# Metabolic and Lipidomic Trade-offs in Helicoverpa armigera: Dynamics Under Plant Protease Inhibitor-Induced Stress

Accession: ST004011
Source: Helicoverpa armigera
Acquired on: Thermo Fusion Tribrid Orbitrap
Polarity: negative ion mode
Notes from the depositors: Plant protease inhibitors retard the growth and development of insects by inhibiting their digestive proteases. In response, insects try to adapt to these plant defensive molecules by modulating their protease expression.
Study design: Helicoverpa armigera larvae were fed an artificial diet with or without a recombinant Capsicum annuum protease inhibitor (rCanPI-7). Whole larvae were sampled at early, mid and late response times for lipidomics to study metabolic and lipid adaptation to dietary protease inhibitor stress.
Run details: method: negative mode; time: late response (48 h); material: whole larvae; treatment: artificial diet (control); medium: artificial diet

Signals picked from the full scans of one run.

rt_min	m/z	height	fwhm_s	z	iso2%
12.38	878.550	1.4e4	14	-	-
12.38	894.548	1.3e4	25	-	-
12.38	767.585	9.5e3	20	-	-
12.41	899.610	8.4e4	16	1	-
12.41	932.523	6.6e4	16	1	-
12.41	608.563	5.3e4	14	-	-
12.41	656.540	3.8e4	14	1	32
12.41	1102.542	3.4e4	25	-	-
12.41	786.518	2.5e4	14	1	-
12.41	1000.510	2.1e4	16	1	-
12.41	686.595	1.9e4	14	-	-
12.41	696.579	1.5e4	25	-	-
12.41	1035.586	1.3e4	9	-	-
12.41	992.584	1.2e4	32	1	-
12.44	722.556	6.5e4	12	1	-
12.44	614.528	3.7e4	16	1	38
12.44	620.562	2.5e4	12	-	-
12.44	1068.496	1.7e4	13	-	-
12.44	784.587	1.4e4	20	-	-
12.44	854.506	1.3e4	21	-	-
12.44	759.600	1.2e4	20	-	-
12.44	1076.527	9.4e3	16	-	-
12.47	683.528	1.5e4	11	-	-
12.47	562.493	9.3e3	7	-	-
12.50	804.621	2.5e4	18	-	-
12.50	613.505	1.6e4	13	-	-
12.53	958.538	8.5e4	13	1	-
12.53	665.537	7.2e4	9	1	-
12.53	639.521	4.8e4	12	1	-
12.53	655.508	4.8e4	7	1	-
12.53	1026.525	4.5e4	9	1	-
12.53	934.538	4.1e4	12	1	-
12.53	937.588	3.7e4	20	1	-
12.53	912.596	3.7e4	20	1	-
12.53	395.389	3.6e4	11	-	-
12.53	957.614	2.9e4	14	1	-
12.53	1094.513	2.5e4	11	1	-
12.53	626.528	2.4e4	13	-	-
12.53	629.492	2.4e4	11	-	-
12.53	840.611	1.4e4	27	1	-
12.53	786.530	1.3e4	29	-	-
12.53	792.590	1.3e4	13	-	-
12.53	949.518	1.1e4	34	-	-
12.56	467.447	6.1e4	11	1	-
12.56	563.505	3.0e4	16	1	-
12.56	293.212	3.0e4	43	1	-
12.56	882.585	1.9e4	14	1	-
12.56	609.511	1.4e4	16	-	-
12.56	1002.525	1.2e4	21	-	-
12.56	1025.601	1.2e4	13	-	-
12.56	980.584	1.1e4	21	-	-
12.56	1016.501	1.1e4	14	-	-
12.56	754.525	1.1e4	7	-	-
12.56	1163.750	1.0e4	32	-	-
12.56	694.562	9.7e3	11	-	-
12.56	856.523	9.5e3	11	-	-
12.59	724.572	9.0e4	11	1	-
12.59	610.577	6.1e4	11	1	-
12.59	727.630	2.0e4	7	-	-
12.59	616.545	1.9e4	11	-	-
12.59	792.559	1.4e4	11	-	-
12.59	815.555	1.4e4	34	1	-
12.59	811.610	1.1e4	13	-	-
12.59	788.535	1.1e4	7	-	-
12.62	840.573	4.2e4	12	-	-
12.62	908.562	1.5e4	18	1	-
12.65	712.610	6.2e4	14	1	-
12.65	700.611	5.9e4	12	1	-
12.65	670.555	5.9e4	7	1	29
12.65	748.572	5.5e4	12	1	-
12.65	960.553	4.9e4	41	-	-
12.65	634.578	2.6e4	12	1	-
12.65	790.597	1.5e4	23	-	-
12.68	650.573	5.2e4	11	1	-
12.68	901.625	4.1e4	16	1	-
12.68	780.592	3.9e4	18	1	-
12.68	833.563	3.0e4	21	1	-
12.68	808.599	2.8e4	20	-	-
12.68	658.556	2.8e4	18	1	32
12.68	875.583	2.1e4	21	-	-
12.68	832.669	1.9e4	11	-	-
12.68	736.572	1.9e4	12	1	-
12.68	208.152	1.7e4	20	-	-
12.68	622.578	1.4e4	14	-	-
12.68	969.613	1.3e4	18	1	-
12.68	663.594	1.3e4	20	-	-
12.74	832.572	5.1e4	18	1	18
12.74	1189.765	2.3e4	43	-	-
12.74	451.452	1.5e4	11	-	-
12.77	798.602	6.2e4	16	1	-
12.77	849.598	3.7e4	30	-	-
12.77	848.648	1.8e4	14	-	-
12.80	628.544	6.3e4	14	1	33
12.80	768.592	5.7e4	16	1	-
12.80	832.655	3.3e4	23	-	-
12.80	777.612	2.8e4	16	-	-
12.80	706.561	1.8e4	16	1	-
12.80	866.589	1.3e4	21	-	-
12.83	890.569	9.2e4	21	1	-
12.83	527.447	6.6e4	12	1	-
12.83	744.592	6.4e4	16	1	14
12.83	884.601	4.6e4	23	-	-
12.83	958.556	4.6e4	36	1	-
12.83	981.614	4.5e4	20	1	16
12.83	832.548	1.8e4	21	-	-
12.83	1190.770	1.5e4	43	-	-
12.83	794.607	1.4e4	21	-	-
12.83	916.568	1.3e4	18	-	-
12.83	722.594	1.1e4	27	-	-
12.85	806.637	4.0e4	11	-	-
12.85	1172.544	3.9e4	52	1	24
12.85	861.587	2.4e4	20	1	27
12.85	708.577	2.3e4	11	1	-
12.85	624.593	2.1e4	13	1	-
12.85	952.587	1.5e4	36	1	-
12.85	1095.533	1.4e4	43	-	-
12.88	1104.557	8.8e4	40	1	18
12.88	660.571	6.8e4	14	1	27
12.88	815.629	6.5e4	18	1	-
12.88	630.560	6.5e4	14	1	30
12.88	694.600	4.9e4	13	1	-
12.88	714.626	4.8e4	13	1	-
12.88	1026.543	3.3e4	40	1	103
12.88	716.597	3.3e4	14	1	28
12.88	1049.602	1.6e4	20	1	-
12.88	917.586	1.6e4	38	-	-
12.88	929.575	1.4e4	22	1	-
12.88	882.538	1.4e4	30	-	-
12.88	795.596	1.3e4	14	-	-
12.88	706.599	1.3e4	25	-	-
12.88	310.174	1.2e4	106	-	-
12.88	1143.565	1.2e4	33	-	-
12.88	786.603	1.2e4	13	-	-
12.88	952.627	1.0e4	18	-	-
12.91	884.639	4.7e4	18	1	-
12.91	1007.591	4.3e4	25	1	-
12.91	793.600	3.9e4	20	-	-
12.91	738.587	3.9e4	14	1	-
12.91	743.604	2.8e4	18	1	-
12.91	770.608	2.7e4	13	1	-
12.91	1164.515	1.6e4	40	-	-
12.91	883.616	1.2e4	18	-	-
12.94	961.556	2.5e4	34	-	-
12.94	1096.527	2.1e4	43	1	-
12.94	636.594	2.1e4	13	-	-
12.94	631.508	1.7e4	13	-	-
12.94	905.709	1.2e4	11	-	-
12.94	680.619	1.1e4	13	-	-
12.94	950.525	1.1e4	30	-	-
12.94	997.563	1.0e4	13	-	-
12.94	891.551	9.7e3	11	-	-
12.97	994.598	5.1e4	25	1	19
12.97	641.537	3.6e4	13	1	-
12.97	903.642	3.3e4	18	1	-
12.97	1062.585	3.1e4	29	1	-
12.97	1075.578	2.5e4	25	1	-
12.97	978.753	1.1e4	9	-	-
12.97	1065.549	1.0e4	14	-	-
13.00	931.725	4.5e4	14	1	-
13.00	724.610	2.2e4	32	-	-
13.00	848.595	1.9e4	23	-	-
13.00	971.629	1.5e4	16	-	-
13.00	795.617	1.3e4	23	-	-
13.00	985.573	1.1e4	32	-	-
13.00	992.850	1.0e4	11	-	-
13.00	984.563	9.5e3	30	-	-
13.03	826.595	9.4e4	14	1	12
13.03	850.594	5.0e4	16	1	-
13.03	957.740	2.9e4	16	1	-
13.03	423.421	1.9e4	9	-	-
13.03	918.583	1.9e4	16	1	-
13.03	986.570	1.6e4	20	1	-
13.03	916.583	1.1e4	18	-	-
13.03	948.715	9.3e3	16	-	-
13.06	754.657	4.7e4	14	1	-
13.06	894.581	4.1e4	16	1	-
13.06	962.568	2.3e4	16	1	-
13.06	1130.573	2.0e4	23	1	-
13.06	921.696	9.7e3	18	-	-
13.06	1198.560	9.6e3	16	-	-
13.09	873.629	6.3e4	29	1	16
13.09	638.608	2.8e4	13	1	-
13.09	699.589	1.6e4	25	-	-
13.09	1030.554	1.5e4	18	-	-
13.09	761.617	1.2e4	13	-	-
13.09	744.628	1.1e4	25	-	-
13.09	725.650	1.0e4	7	-	-
13.09	1098.541	1.0e4	22	1	-
13.12	752.602	9.4e4	13	1	9
13.12	708.615	8.3e4	14	1	-
13.12	740.641	4.4e4	11	1	-
13.12	800.618	3.8e4	15	-	-
13.12	644.576	3.2e4	14	1	34
13.12	718.612	3.0e4	13	1	-
13.12	820.590	2.3e4	9	1	-
13.12	1009.605	1.7e4	22	1	-
13.12	1054.558	1.1e4	23	-	-
13.12	796.628	1.1e4	11	-	-
13.15	784.624	7.1e4	15	1	11
13.15	696.615	6.2e4	14	1	-
13.15	915.642	5.7e4	18	1	-
13.15	701.605	4.5e4	16	1	-
13.15	341.109	4.1e4	138	-	-
13.15	941.617	3.5e4	24	1	-
13.15	983.629	3.4e4	16	1	-
13.15	798.591	2.3e4	11	1	-
13.15	1162.516	1.6e4	47	-	-
13.15	698.586	1.6e4	16	-	-
13.15	766.522	1.5e4	13	-	-
13.15	852.611	1.4e4	13	-	-
13.15	1077.591	1.2e4	25	-	-
13.15	730.612	1.2e4	7	-	-
13.15	563.466	9.4e3	7	-	-
13.18	1051.616	2.0e4	15	1	-
13.18	686.587	1.3e4	11	-	-
13.18	687.589	1.1e4	25	-	-
13.18	829.551	1.1e4	11	-	-
13.21	914.609	3.0e4	22	1	-
13.24	826.633	3.3e4	15	1	-
13.24	325.184	1.3e4	107	-	-
13.24	1163.519	9.9e3	50	-	-
13.27	817.644	7.4e4	20	1	-
13.27	897.695	3.6e4	11	1	-
13.27	909.740	3.5e4	15	1	-
13.27	768.672	3.0e4	13	1	-
13.27	982.595	1.7e4	20	1	-
13.27	859.653	1.5e4	22	1	-
13.27	765.625	1.4e4	11	-	-
13.27	722.630	1.0e4	11	-	-
13.31	950.730	7.4e4	15	1	-
13.31	658.591	5.9e4	13	1	25
13.31	907.724	4.5e4	13	1	-
13.31	698.631	4.5e4	15	1	-
13.31	738.662	3.6e4	13	1	-
13.31	1047.717	2.5e4	13	1	-
13.31	688.602	1.5e4	9	-	-
13.34	959.755	9.5e4	15	1	-
13.34	742.657	3.8e4	13	1	-
13.34	897.631	3.7e4	22	1	-
13.34	700.602	2.6e4	16	-	-
13.34	976.743	1.6e4	13	1	-
13.34	980.769	1.4e4	15	1	-
13.37	712.647	5.3e4	20	1	-
13.37	949.727	4.2e4	16	-	-
13.40	680.620	3.2e4	11	1	-
13.40	965.618	1.9e4	16	1	-
13.40	514.893	1.8e4	76	-	-
13.40	669.568	1.7e4	11	-	-
13.40	659.538	1.7e4	13	1	-
13.40	1059.636	9.5e3	11	-	-
13.43	985.644	2.0e4	20	1	-
13.43	1053.631	1.5e4	18	1	-
13.43	1033.605	1.1e4	14	-	-
13.46	783.629	7.5e4	12	-	-
13.46	842.628	4.0e4	21	1	-
13.46	917.657	4.0e4	20	1	-
13.46	782.688	2.7e4	11	1	-
13.46	739.640	2.3e4	11	-	-
13.46	851.617	1.7e4	11	-	-
13.46	591.076	1.3e4	75	-	-
13.46	727.646	1.1e4	7	-	-
13.46	496.949	1.1e4	62	-	-
13.49	455.102	5.0e4	100	-	-
13.49	377.272	4.4e4	105	-	-
13.49	468.896	2.7e4	76	-	-
13.49	672.859	2.2e4	50	-	-
13.49	491.359	1.9e4	51	-	-
13.49	446.905	1.7e4	75	-	-
13.49	582.881	1.6e4	62	-	-
13.49	673.875	1.5e4	55	-	-
13.49	772.659	1.3e4	11	1	-
13.49	872.640	1.1e4	20	-	-
13.49	1054.780	1.0e4	23	-	-
13.49	910.614	9.6e3	27	-	-
13.49	899.712	9.5e3	11	-	-
13.52	819.660	5.8e4	20	1	17
13.52	704.815	4.5e4	46	-	-
13.52	756.672	4.3e4	12	1	-
13.52	379.268	2.7e4	103	-	-
13.52	682.636	2.6e4	11	1	-
13.52	740.846	1.7e4	29	-	-
13.52	996.822	1.6e4	32	-	-
13.52	810.638	1.3e4	12	-	-
13.52	927.721	1.3e4	32	-	-
13.52	650.869	1.2e4	40	-	-
13.52	910.774	1.2e4	27	-	-
13.52	310.931	1.2e4	95	-	-
13.52	920.803	1.1e4	32	-	-
13.55	850.818	5.1e4	46	1	-
13.55	469.912	3.6e4	67	-	-
13.55	726.663	2.1e4	18	1	-
13.55	953.745	1.5e4	31	-	-
13.55	746.644	1.4e4	9	1	-
13.55	752.677	1.4e4	11	-	-
13.55	265.148	1.3e4	102	-	-
13.55	714.617	1.0e4	7	-	-
13.55	955.635	1.0e4	12	-	-
13.55	387.151	1.0e4	103	-	-
13.58	792.860	9.0e4	50	1	-
13.58	694.635	5.9e4	12	1	-
13.58	570.836	3.7e4	64	-	-
13.58	928.834	3.0e4	36	-	-
13.58	537.900	2.9e4	69	-	-
13.58	724.646	2.3e4	14	1	-
13.58	774.799	2.1e4	42	-	-
13.58	842.786	1.5e4	39	-	-
13.58	767.640	1.5e4	11	1	-
13.58	378.276	1.1e4	85	-	-
13.58	976.764	1.0e4	35	-	-
13.61	937.770	4.1e4	18	1	22
13.61	523.509	3.4e4	12	1	-
13.61	785.646	2.9e4	11	1	-
13.61	725.876	2.0e4	51	-	-
13.61	908.776	1.6e4	30	-	-
13.61	409.311	1.6e4	92	-	-
13.61	595.859	1.4e4	66	-	-
13.61	873.669	1.2e4	20	-	-
13.61	861.669	1.0e4	18	-	-
13.64	636.827	5.1e4	64	-	-
13.64	963.786	4.7e4	14	1	16
13.64	925.727	3.7e4	20	1	-
13.64	952.746	3.7e4	18	1	-
13.64	638.824	3.4e4	48	-	-
13.64	986.793	1.9e4	34	-	-
13.64	594.842	1.6e4	64	-	-
13.64	852.815	1.5e4	48	-	-
13.64	662.830	1.3e4	44	-	-
13.64	741.863	1.1e4	46	-	-
13.64	659.064	1.0e4	51	-	-
13.64	762.773	9.6e3	30	-	-
13.67	782.831	7.8e4	48	1	35
13.67	860.847	5.3e4	48	-	-
13.67	918.806	2.8e4	46	1	-
13.67	978.761	2.4e4	16	1	-
13.67	523.089	2.4e4	89	-	-
13.67	400.909	1.8e4	84	-	-
13.67	527.871	1.8e4	58	-	-
13.67	526.855	1.6e4	66	-	-
13.67	886.615	1.4e4	12	-	-
13.67	694.786	1.3e4	25	-	-
13.67	663.846	1.2e4	32	-	-
13.67	686.622	1.0e4	9	-	-
13.67	990.788	9.5e3	12	-	-
13.70	831.660	7.6e4	19	1	-
13.70	818.628	4.8e4	20	1	15
13.70	589.901	4.2e4	67	1	-
13.70	772.802	3.4e4	42	-	-
13.70	536.884	2.9e4	71	-	-
13.70	1064.600	2.8e4	23	1	-
13.70	706.811	2.7e4	50	-	-
13.70	770.688	2.3e4	7	1	-
13.70	605.887	2.3e4	71	-	-
13.70	899.647	2.1e4	21	1	-
13.70	840.789	2.0e4	48	-	-
13.70	1132.587	1.8e4	23	1	-
13.70	377.085	1.8e4	76	-	-
13.70	766.693	1.5e4	14	-	-
13.70	808.833	1.3e4	30	-	-
13.70	405.203	1.2e4	75	-	-
13.70	696.783	1.2e4	48	-	-
13.70	1054.571	1.0e4	17	-	-
13.70	428.961	9.9e3	67	-	-
13.70	988.790	9.3e3	25	-	-
13.73	928.625	7.2e4	23	1	17
13.73	696.651	4.2e4	11	1	-
13.73	996.612	3.4e4	23	1	-
13.73	738.662	3.1e4	12	1	-
13.73	604.871	2.6e4	57	-	-
13.73	740.678	2.5e4	14	1	-
13.73	835.626	2.2e4	24	1	-
13.76	708.651	2.1e4	14	1	-
13.76	967.634	1.1e4	26	1	-
13.81	309.170	4.4e4	114	-	-
13.81	850.610	1.1e4	26	-	-
13.81	292.986	1.0e4	84	-	-
13.84	755.676	1.3e4	14	-	-
13.87	794.621	8.9e4	12	1	17
13.87	378.918	1.8e4	93	-	-
13.87	312.973	1.1e4	105	-	-
13.87	992.803	1.1e4	17	-	-
13.87	918.597	9.9e3	19	-	-
13.90	844.643	7.4e4	26	-	-
13.90	912.630	2.1e4	23	1	-
13.90	710.667	1.5e4	12	1	-
13.90	390.880	9.9e3	58	-	-
13.90	754.693	9.7e3	18	1	-
13.93	367.906	2.3e4	91	-	-
13.93	784.703	1.6e4	12	1	-
13.93	439.888	1.6e4	90	-	-
13.93	752.677	1.3e4	12	-	-
13.93	980.618	1.2e4	25	-	-
13.96	628.795	1.3e4	39	-	-
13.98	833.675	4.9e4	23	1	-
13.98	845.647	4.3e4	25	1	-
13.98	722.666	2.0e4	10	1	-
13.98	901.662	1.3e4	23	1	-
13.98	1022.628	1.3e4	21	-	-
13.98	268.983	1.1e4	128	-	-
13.98	420.250	1.1e4	116	-	-
14.01	886.654	7.0e4	24	1	-
